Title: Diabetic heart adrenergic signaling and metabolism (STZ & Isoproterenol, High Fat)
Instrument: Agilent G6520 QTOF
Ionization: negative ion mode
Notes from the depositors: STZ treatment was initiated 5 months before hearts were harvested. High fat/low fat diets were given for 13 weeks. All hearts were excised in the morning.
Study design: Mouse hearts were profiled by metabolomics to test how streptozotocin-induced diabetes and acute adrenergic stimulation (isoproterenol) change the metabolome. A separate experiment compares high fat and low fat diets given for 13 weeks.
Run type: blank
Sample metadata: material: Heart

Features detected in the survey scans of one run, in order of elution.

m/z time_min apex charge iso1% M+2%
821.641 2.23 1.0e3 - - -
504.235 2.23 9.6e2 - - -
1161.990 2.23 9.4e2 - - -
823.640 2.23 8.5e2 - - -
436.179 2.23 8.0e2 - - -
498.243 2.23 7.8e2 - - -
809.374 2.23 5.6e2 - - -
905.697 2.24 1.2e3 - - -
877.950 2.24 1.1e3 - - -
767.569 2.24 1.0e3 - - -
537.251 2.24 1.0e3 - - -
829.572 2.24 9.9e2 - - -
875.599 2.24 7.5e2 - - -
386.156 2.24 7.4e2 - - -
899.613 2.24 6.4e2 - - -
661.335 2.26 1.2e3 - - -
738.342 2.26 1.0e3 - - -
712.636 2.26 8.7e2 - - -
687.611 2.26 8.6e2 - - -
497.096 2.26 8.5e2 - - -
750.588 2.26 7.6e2 - - -
433.336 2.26 7.2e2 - - -
631.994 2.26 6.9e2 - - -
938.991 2.28 1.3e3 - - -
710.948 2.28 1.2e3 - - -
491.218 2.28 1.1e3 - - -
863.942 2.28 9.1e2 - - -
465.332 2.28 9.0e2 - - -
601.502 2.28 8.5e2 - - -
824.981 2.28 8.3e2 - - -
721.632 2.28 8.0e2 - - -
1160.991 2.28 7.8e2 - - -
993.949 2.29 1.2e3 - - -
432.184 2.29 1.1e3 - - -
842.972 2.29 9.0e2 - - -
617.482 2.29 5.7e2 - - -
767.559 2.31 8.4e2 - - -
1135.999 2.31 6.9e2 - - -
102.976 2.31 6.7e2 - - -
488.227 2.31 6.3e2 - - -
638.213 2.33 1.3e3 - - -
397.141 2.33 1.2e3 - - -
659.537 2.33 1.2e3 - - -
423.204 2.33 8.1e2 - - -
1017.958 2.33 6.9e2 - - -
327.117 2.34 1.1e3 - - -
132.904 2.34 1.0e3 - - -
615.897 2.34 9.8e2 - - -
114.934 2.34 9.4e2 - - -
859.930 2.34 9.0e2 - - -
663.308 2.36 1.3e3 - - -
553.273 2.36 1.3e3 - - -
751.354 2.36 1.3e3 - - -
623.297 2.36 1.2e3 - - -
399.150 2.36 1.2e3 - - -
569.270 2.36 1.1e3 - - -
735.356 2.36 9.7e2 - - -
333.151 2.36 7.5e2 - - -
967.480 2.36 7.4e2 - - -
702.592 2.36 7.4e2 - - -
659.329 2.38 1.3e3 - - -
875.417 2.38 1.3e3 - - -
761.377 2.38 1.3e3 - - -
805.401 2.38 1.2e3 - - -
155.071 2.38 1.2e3 - - -
881.439 2.38 1.2e3 - - -
731.371 2.38 1.2e3 - - -
721.340 2.38 1.2e3 - - -
795.363 2.38 1.1e3 - - -
833.408 2.38 1.1e3 - - -
773.380 2.38 1.1e3 - - -
518.217 2.38 1.0e3 - - -
811.382 2.38 1.0e3 - - -
853.410 2.38 9.8e2 - - -
929.444 2.38 9.6e2 - - -
419.181 2.38 9.4e2 - - -
933.452 2.38 8.8e2 - - -
891.432 2.38 8.5e2 - - -
725.510 2.38 6.1e2 - - -
729.357 2.39 1.2e3 - - -
581.275 2.39 1.1e3 - - -
581.960 2.43 1.0e3 - - -
195.811 2.44 8.7e2 - - -
311.292 2.46 5.2e2 - - -
701.512 2.48 1.3e3 1 48 -
197.808 2.48 1.2e3 - - -
318.880 2.48 5.7e2 - - -
430.975 2.49 7.5e2 - - -
199.805 2.49 6.0e2 - - -
828.983 2.51 6.1e2 - - -
727.527 2.53 5.9e2 - - -
844.945 2.54 1.2e3 - - -
894.943 2.54 1.2e3 - - -
1015.989 2.54 5.4e2 - - -
944.940 2.56 7.9e2 - - -
111.001 2.56 7.7e2 - - -
694.954 2.56 6.9e2 - - -
794.950 2.58 1.0e3 - - -
744.954 2.58 8.1e2 - - -
530.967 2.58 7.5e2 - - -
580.964 2.58 6.6e2 - - -
730.961 2.58 5.9e2 - - -
830.951 2.58 5.3e2 - - -
226.183 2.58 5.3e2 - - -
780.952 2.58 5.1e2 - - -
136.934 2.59 1.0e3 - - -
680.957 2.59 5.6e2 - - -
146.028 2.61 1.2e3 - - -
130.993 2.61 7.9e2 - - -
259.924 2.61 5.9e2 - - -
176.044 2.63 9.8e2 - - -
230.985 2.63 7.3e2 - - -
208.071 2.64 9.9e2 - - -
259.921 2.64 6.9e2 - - -
256.238 2.66 7.3e2 - - -
176.982 2.66 7.3e2 - - -
480.970 2.66 7.2e2 - - -
162.841 2.66 6.8e2 - - -
984.995 2.66 5.5e2 - - -
380.976 2.69 7.9e2 - - -
828.993 2.71 6.1e2 - - -
160.843 2.71 5.3e2 - - -
232.926 2.72 9.2e2 - - -
198.953 2.72 8.8e2 - - -
599.231 2.72 6.7e2 - - -
330.978 2.74 9.5e2 - - -
938.004 2.74 8.7e2 - - -
171.139 2.74 7.9e2 - - -
423.227 2.74 7.0e2 - - -
428.371 2.74 5.2e2 - - -
691.974 2.76 6.7e2 - - -
230.987 2.76 6.7e2 - - -
694.958 2.76 5.1e2 - - -
248.971 2.77 1.2e3 - - -
249.034 2.77 5.6e2 - - -
256.235 2.79 7.1e2 - - -
580.964 2.79 5.9e2 - - -
693.978 2.79 5.8e2 - - -
265.145 2.81 1.2e3 - - -
313.082 2.82 6.2e2 - - -
719.150 2.84 7.2e2 - - -
720.150 2.84 5.9e2 - - -
162.838 2.84 5.5e2 - - -
195.903 2.86 5.5e2 - - -
337.330 2.87 7.0e2 - - -
367.242 2.87 6.8e2 - - -
233.004 2.89 9.5e2 - - -
208.074 2.89 9.2e2 - - -
197.808 2.89 7.9e2 - - -
534.345 2.94 6.8e2 - - -
230.988 2.96 8.3e2 - - -
332.916 2.96 5.5e2 - - -
473.275 2.96 5.4e2 - - -
121.029 2.97 5.5e2 - - -
479.185 2.99 1.2e3 - - -
280.984 2.99 8.1e2 - - -
208.933 2.99 6.8e2 - - -
481.190 2.99 6.1e2 - - -
430.976 3.01 7.9e2 - - -
259.922 3.02 7.3e2 - - -
365.361 3.02 7.0e2 - - -
346.977 3.04 8.1e2 - - -
380.975 3.04 7.4e2 - - -
321.211 3.04 7.3e2 - - -
395.246 3.04 6.5e2 - - -
218.986 3.06 1.1e3 - - -
307.194 3.06 1.0e3 - - -
247.046 3.06 1.0e3 - - -
381.232 3.06 9.1e2 - - -
171.140 3.06 5.1e2 - - -
337.208 3.07 1.1e3 - - -
437.254 3.07 8.9e2 - - -
464.272 3.07 7.3e2 - - -
176.896 3.07 6.9e2 - - -
233.001 3.07 6.9e2 - - -
439.272 3.07 5.6e2 - - -
275.106 3.09 8.3e2 - - -
435.209 3.09 6.1e2 - - -
393.286 3.09 6.0e2 - - -
425.255 3.09 5.3e2 - - -
889.961 3.09 5.1e2 - - -
323.189 3.11 1.1e3 - - -
198.955 3.11 1.1e3 - - -
409.228 3.11 9.8e2 - - -
411.241 3.11 8.9e2 - - -
464.268 3.11 8.6e2 - - -
260.917 3.11 5.5e2 - - -
325.025 3.12 7.5e2 - - -
397.228 3.16 9.2e2 - - -
249.033 3.16 6.8e2 - - -
441.250 3.17 7.2e2 - - -
256.238 3.17 7.2e2 - - -
152.884 3.17 5.2e2 - - -
173.959 3.17 5.2e2 - - -
349.207 3.19 1.0e3 - - -
330.978 3.19 7.8e2 - - -
441.258 3.19 7.2e2 - - -
226.184 3.19 6.8e2 - - -
111.000 3.21 7.0e2 - - -
281.249 3.22 7.2e2 - - -
339.342 3.22 5.3e2 - - -
299.045 3.24 7.7e2 - - -
745.923 3.24 6.7e2 - - -
338.343 3.26 1.0e3 - - -
407.158 3.26 5.3e2 - - -
406.963 3.27 9.4e2 - - -
417.322 3.27 6.2e2 - - -
208.933 3.27 5.8e2 - - -
371.069 3.29 1.2e3 - - -
599.232 3.29 7.5e2 - - -
209.067 3.29 6.1e2 - - -
693.975 3.29 5.1e2 - - -
298.048 3.31 1.2e3 - - -
316.882 3.31 7.3e2 - - -
443.135 3.32 1.1e3 - - -
171.140 3.32 5.8e2 - - -
256.240 3.32 5.7e2 - - -
828.995 3.34 6.0e2 - - -
312.908 3.36 7.4e2 - - -
280.985 3.36 7.2e2 - - -
242.174 3.36 5.2e2 - - -
432.277 3.37 1.2e3 - - -
162.842 3.37 6.4e2 - - -
599.239 3.37 5.6e2 - - -
136.934 3.39 9.5e2 - - -
389.305 3.39 8.3e2 - - -
130.995 3.39 7.1e2 - - -
380.973 3.39 5.3e2 - - -
314.905 3.39 5.3e2 - - -
369.128 3.40 1.3e3 - - -
208.936 3.42 8.7e2 - - -
938.992 3.42 7.9e2 - - -
367.244 3.44 7.6e2 - - -
195.907 3.44 5.4e2 - - -
141.017 3.45 1.1e3 - - -
195.811 3.45 6.3e2 - - -
318.879 3.45 5.5e2 - - -
345.092 3.47 7.0e2 - - -
230.986 3.49 8.6e2 - - -
428.176 3.49 5.9e2 - - -
184.016 3.50 5.6e2 - - -
136.933 3.54 7.7e2 - - -
549.323 3.54 7.2e2 - - -
325.031 3.54 7.0e2 - - -
691.972 3.54 6.5e2 - - -
275.170 3.54 6.4e2 - - -
160.842 3.54 5.2e2 - - -
355.114 3.54 5.1e2 - - -
275.166 3.55 9.3e2 - - -
226.180 3.55 7.7e2 - - -
442.133 3.57 7.7e2 - - -
745.929 3.60 5.3e2 - - -
193.057 3.62 5.7e2 - - -
289.059 3.64 1.3e3 - - -
135.895 3.64 9.0e2 - - -
283.137 3.65 8.3e2 - - -
227.196 3.65 7.8e2 - - -
152.939 3.65 5.3e2 - - -
309.155 3.67 1.0e3 - - -
180.989 3.67 7.9e2 - - -
232.924 3.69 1.2e3 - - -
381.341 3.69 7.0e2 - - -
297.044 3.69 6.7e2 - - -
193.060 3.70 5.6e2 - - -
381.335 3.72 8.5e2 - - -
1016.000 3.72 5.5e2 - - -
984.994 3.72 5.4e2 - - -
130.088 3.74 1.1e3 - - -
389.304 3.74 6.8e2 - - -
257.926 3.75 8.3e2 - - -
176.896 3.75 7.2e2 - - -
794.173 3.75 6.0e2 - - -
325.023 3.77 7.7e2 - - -
330.977 3.77 6.1e2 - - -
195.813 3.77 5.7e2 - - -
197.809 3.77 5.5e2 - - -
193.055 3.79 6.7e2 - - -
180.992 3.79 5.8e2 - - -
130.993 3.82 8.2e2 - - -
465.148 3.82 7.9e2 - - -
230.989 3.84 6.4e2 - - -
430.977 3.84 5.5e2 - - -
603.962 3.84 5.4e2 - - -
1160.992 3.84 5.4e2 - - -
195.905 3.85 6.1e2 - - -
168.991 3.87 6.7e2 - - -
325.309 3.89 8.3e2 - - -
330.975 3.89 7.1e2 - - -
444.136 3.92 7.3e2 - - -
168.992 3.92 5.7e2 - - -
249.038 3.94 8.6e2 - - -
233.043 3.94 6.2e2 - - -
889.967 3.94 5.5e2 - - -
265.026 3.94 5.3e2 - - -
225.024 3.95 7.9e2 - - -
691.977 3.95 7.6e2 - - -
316.880 3.95 5.6e2 - - -
325.184 3.97 5.5e2 - - -
297.273 3.99 1.0e3 - - -
341.272 3.99 7.9e2 - - -
94.926 3.99 7.4e2 - - -
637.209 4.00 1.3e3 - - -
701.514 4.00 1.0e3 - - -
457.315 4.00 5.8e2 - - -
167.106 4.00 5.8e2 - - -
612.475 4.00 5.2e2 - - -
345.085 4.02 8.1e2 - - -
130.089 4.02 7.9e2 - - -
193.055 4.02 5.9e2 - - -
230.986 4.03 6.2e2 - - -
225.028 4.05 9.6e2 - - -
337.170 4.05 6.8e2 - - -
291.096 4.05 5.8e2 - - -
710.944 4.05 5.2e2 - - -
521.108 4.07 7.8e2 - - -
613.899 4.07 6.3e2 - - -
282.252 4.07 5.9e2 - - -
241.106 4.08 7.2e2 - - -
1010.005 4.10 7.1e2 - - -
253.219 4.10 5.8e2 - - -
116.927 4.12 1.0e3 - - -
249.035 4.12 1.0e3 - - -
116.960 4.12 8.8e2 - - -
293.178 4.12 6.6e2 - - -
336.899 4.12 6.5e2 - - -
993.959 4.12 5.3e2 - - -
309.279 4.13 6.4e2 - - -
230.988 4.13 6.2e2 - - -
260.919 4.13 5.7e2 - - -
208.072 4.15 1.1e3 - - -
371.065 4.15 1.0e3 - - -
407.157 4.15 9.1e2 - - -
345.095 4.15 7.5e2 - - -
328.146 4.15 7.4e2 - - -
367.350 4.17 8.7e2 - - -
177.041 4.18 7.6e2 - - -
208.934 4.20 9.8e2 - - -
299.257 4.20 8.9e2 - - -
274.051 4.20 8.6e2 - - -
136.935 4.20 7.8e2 - - -
298.042 4.20 6.3e2 - - -
289.064 4.22 9.6e2 - - -
794.949 4.22 5.8e2 - - -
345.084 4.23 7.9e2 - - -
276.933 4.23 6.1e2 - - -
152.939 4.23 5.2e2 - - -
166.042 4.25 1.3e3 - - -
226.181 4.25 9.9e2 - - -
521.110 4.25 9.6e2 - - -
600.237 4.25 9.6e2 1 55 -
311.915 4.25 5.4e2 - - -
329.098 4.25 5.2e2 - - -
312.909 4.27 1.3e3 1 28 -
520.110 4.27 8.7e2 - - -
167.038 4.27 7.8e2 - - -
351.222 4.27 7.7e2 - - -
171.137 4.27 7.2e2 - - -
256.374 4.27 6.9e2 - - -
379.251 4.27 6.8e2 - - -
332.917 4.27 5.9e2 - - -
330.920 4.28 1.1e3 - - -
253.218 4.28 8.6e2 - - -
138.020 4.28 8.1e2 - - -
256.379 4.28 7.8e2 - - -
422.229 4.28 7.8e2 - - -
193.054 4.28 6.8e2 - - -
638.212 4.28 6.4e2 - - -
241.059 4.30 1.0e3 - - -
256.134 4.30 7.4e2 - - -
336.901 4.30 5.6e2 - - -
393.289 4.30 5.6e2 - - -
877.947 4.32 6.7e2 - - -
286.101 4.32 6.3e2 - - -
399.196 4.32 5.4e2 - - -
295.123 4.32 5.2e2 - - -
248.975 4.33 1.1e3 - - -
136.935 4.33 9.9e2 - - -
1161.989 4.33 6.3e2 - - -
727.528 4.33 5.2e2 - - -
1038.077 4.35 7.0e2 - - -
829.284 4.35 6.5e2 - - -
198.955 4.37 1.1e3 - - -
117.172 4.37 1.1e3 - - -
314.905 4.37 6.5e2 - - -
440.870 4.37 6.4e2 - - -
257.926 4.38 1.1e3 - - -
338.315 4.38 7.7e2 - - -
389.303 4.38 5.5e2 - - -
208.071 4.40 1.2e3 - - -
677.548 4.40 8.4e2 - - -
233.001 4.40 7.8e2 - - -
339.031 4.40 5.3e2 - - -
501.101 4.42 5.5e2 - - -
265.148 4.43 8.3e2 - - -
380.906 4.43 6.7e2 - - -
479.177 4.43 6.6e2 - - -
233.043 4.45 8.4e2 - - -
368.248 4.45 7.8e2 - - -
268.801 4.45 5.2e2 - - -
293.181 4.47 6.6e2 - - -
